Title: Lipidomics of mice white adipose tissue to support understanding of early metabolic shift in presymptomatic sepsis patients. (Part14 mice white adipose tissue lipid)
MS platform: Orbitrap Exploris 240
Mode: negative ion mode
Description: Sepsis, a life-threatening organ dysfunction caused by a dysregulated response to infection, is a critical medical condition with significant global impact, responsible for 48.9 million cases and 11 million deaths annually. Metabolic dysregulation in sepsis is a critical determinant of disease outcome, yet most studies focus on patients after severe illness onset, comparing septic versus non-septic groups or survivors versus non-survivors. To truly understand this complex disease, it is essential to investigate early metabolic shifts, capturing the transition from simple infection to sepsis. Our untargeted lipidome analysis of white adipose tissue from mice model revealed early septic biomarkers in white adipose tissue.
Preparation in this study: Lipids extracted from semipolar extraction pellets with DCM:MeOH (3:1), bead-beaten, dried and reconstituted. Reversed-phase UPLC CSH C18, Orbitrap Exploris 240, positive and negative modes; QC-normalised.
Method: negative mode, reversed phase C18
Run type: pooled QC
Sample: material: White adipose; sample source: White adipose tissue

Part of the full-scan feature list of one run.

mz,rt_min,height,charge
221.842,0.54,6.2e5,-
222.811,0.55,2.6e6,-
207.837,0.55,2.1e6,-
201.802,0.55,1.8e6,-
205.840,0.55,1.8e6,-
209.834,0.55,6.6e5,-
257.819,0.55,5.8e5,-
255.822,0.55,5.1e5,-
216.822,0.55,3.6e5,-
241.824,0.56,1.5e6,-
243.820,0.56,1.1e6,-
228.846,0.56,6.7e5,-
242.898,0.56,6.5e5,-
244.895,0.56,4.6e5,-
230.843,0.56,4.5e5,-
217.866,0.58,7.6e5,-
219.863,0.58,3.8e5,-
210.950,0.60,5.9e5,-
206.973,0.61,3.3e6,1
282.989,0.61,1.7e6,1
301.914,0.61,1.5e6,-
339.887,0.61,5.9e5,-
303.911,0.61,5.9e5,-
256.955,0.61,4.4e5,-
221.025,0.61,3.5e5,-
291.885,0.62,1.9e6,-
293.882,0.62,1.3e6,1
327.862,0.62,7.6e5,1
337.890,0.62,6.5e5,-
300.999,0.62,6.2e5,-
469.941,0.62,4.4e5,1
311.943,0.62,4.2e5,-
347.919,0.62,3.6e5,-
311.002,0.64,3.3e6,1
329.927,0.64,2.7e6,1
225.008,0.64,1.6e6,-
451.016,0.64,1.2e6,1
497.954,0.64,9.8e5,1
461.977,0.64,9.0e5,1
387.000,0.64,5.4e5,1
405.925,0.64,5.4e5,1
224.027,0.65,1.9e6,1
375.932,0.65,1.8e6,1
365.903,0.65,1.5e6,1
309.963,0.65,1.4e6,1
225.025,0.65,1.4e6,-
241.039,0.65,1.2e6,-
339.955,0.65,1.1e6,-
479.030,0.65,8.4e5,1
385.961,0.65,8.0e5,1
431.985,0.65,6.4e5,1
507.983,0.65,6.2e5,1
421.956,0.65,6.0e5,1
282.010,0.65,5.2e5,-
291.902,0.65,5.2e5,-
403.031,0.65,4.5e5,1
535.996,0.66,2.3e6,1
299.935,0.66,1.7e6,-
384.000,0.66,1.6e6,1
459.998,0.66,1.2e6,1
301.931,0.66,7.1e5,1
507.044,0.66,3.4e5,1
319.080,0.67,1.3e6,1
327.976,0.67,5.5e5,1
283.006,0.67,4.3e5,-
289.906,0.68,7.3e5,-
610.015,0.69,1.1e6,1
509.918,0.70,3.6e5,-
439.922,0.71,1.1e6,-
441.920,0.71,7.7e5,-
534.017,0.71,6.4e5,-
401.950,0.71,5.9e5,1
407.940,0.71,5.5e5,-
426.952,0.71,4.6e5,-
479.944,0.71,4.3e5,-
411.979,0.71,3.8e5,-
684.034,0.72,3.1e6,1
300.963,0.72,1.4e6,1
686.014,0.72,1.1e6,1
371.041,0.72,5.1e5,-
461.019,0.72,5.0e5,-
323.970,0.72,4.3e5,-
341.054,0.72,4.1e5,-
433.006,0.73,1.3e6,1
451.930,0.73,6.2e5,1
441.901,0.73,4.6e5,1
267.002,0.73,3.5e5,-
520.268,0.73,3.5e5,-
315.058,0.74,3.0e6,1
317.037,0.74,2.8e6,1
373.045,0.74,2.2e6,1
351.034,0.74,1.3e6,1
420.250,0.74,9.1e5,-
363.042,0.74,8.1e5,-
374.245,0.74,7.5e5,-
209.155,0.74,7.1e5,-
361.063,0.74,7.0e5,-
253.145,0.74,5.2e5,-
353.014,0.74,5.2e5,-
529.165,0.74,3.5e5,-
269.131,0.74,3.4e5,-
227.005,0.75,2.9e6,-
224.027,0.75,2.3e6,1
357.013,0.75,2.2e6,1
375.024,0.75,1.6e6,1
574.038,0.75,1.2e6,1
538.062,0.75,1.1e6,1
240.059,0.75,9.3e5,-
433.964,0.75,8.7e5,1
335.117,0.75,7.0e5,-
429.050,0.75,5.7e5,1
321.982,0.75,5.5e5,1
338.984,0.75,4.2e5,-
487.112,0.75,3.9e5,-
578.034,0.75,3.7e5,-
339.056,0.75,3.4e5,-
404.150,0.75,3.4e5,-
448.064,0.75,3.4e5,-
459.980,0.77,1.6e6,1
241.056,0.77,7.9e5,-
381.987,0.77,7.4e5,1
447.063,0.77,6.8e5,-
608.036,0.78,3.3e6,1
449.951,0.78,1.8e6,1
503.085,0.78,1.4e6,1
530.042,0.78,8.4e5,1
686.032,0.78,7.5e5,-
371.958,0.78,5.7e5,-
375.042,0.78,4.4e5,-
405.011,0.78,4.1e5,-
265.148,0.78,3.9e5,-
328.956,0.78,3.7e5,-
301.006,0.79,1.9e6,-
461.019,0.79,1.5e6,1
505.047,0.79,1.0e6,1
479.943,0.79,9.3e5,-
760.029,0.79,8.8e5,-
439.922,0.79,7.8e5,-
441.920,0.79,6.7e5,-
423.936,0.79,6.6e5,1
668.003,0.79,6.1e5,1
302.005,0.79,5.1e5,-
517.986,0.79,5.1e5,-
377.947,0.79,4.6e5,-
327.034,0.79,4.5e5,-
553.963,0.79,3.9e5,-
367.918,0.79,3.9e5,-
507.026,0.79,3.7e5,-
427.033,0.79,3.6e5,-
303.002,0.79,3.5e5,-
743.999,0.79,3.5e5,-
363.924,0.80,2.5e6,1
568.014,0.80,1.4e6,1
444.988,0.80,7.5e5,1
758.053,0.80,6.1e5,1
299.150,0.80,6.0e5,-
297.153,0.80,5.0e5,1
515.919,0.80,4.2e5,-
517.916,0.80,4.0e5,-
549.090,0.81,8.5e5,-
490.993,0.81,6.4e5,-
654.041,0.81,6.4e5,-
550.091,0.81,5.1e5,-
463.912,0.81,4.1e5,-
818.110,0.82,2.9e6,1
565.013,0.82,6.0e5,1
612.024,0.82,5.9e5,1
415.086,0.82,5.9e5,-
389.076,0.82,4.9e5,1
413.923,0.82,4.3e5,-
469.941,0.82,4.2e5,1
286.065,0.82,4.1e5,-
417.046,0.82,3.7e5,-
367.988,0.82,3.4e5,-
409.930,0.83,2.9e6,1
419.959,0.83,2.9e6,1
285.065,0.83,2.6e6,-
373.039,0.83,2.3e6,-
429.987,0.83,1.4e6,1
603.991,0.83,1.2e6,1
283.067,0.83,1.0e6,1
399.901,0.83,8.6e5,1
622.053,0.83,8.3e5,1
451.016,0.83,7.4e5,1
401.993,0.83,5.7e5,1
653.101,0.83,4.0e5,1
403.895,0.83,3.9e5,-
788.027,0.83,3.9e5,1
583.937,0.83,3.8e5,1
375.037,0.83,3.7e5,-
607.986,0.83,3.7e5,-
596.054,0.83,3.6e5,-
487.993,0.84,3.6e6,1
682.054,0.84,2.0e6,1
391.964,0.84,4.7e5,-
540.115,0.85,1.2e6,-
530.086,0.85,1.1e6,-
414.995,0.85,9.5e5,-
317.101,0.85,9.4e5,-
511.162,0.85,8.8e5,-
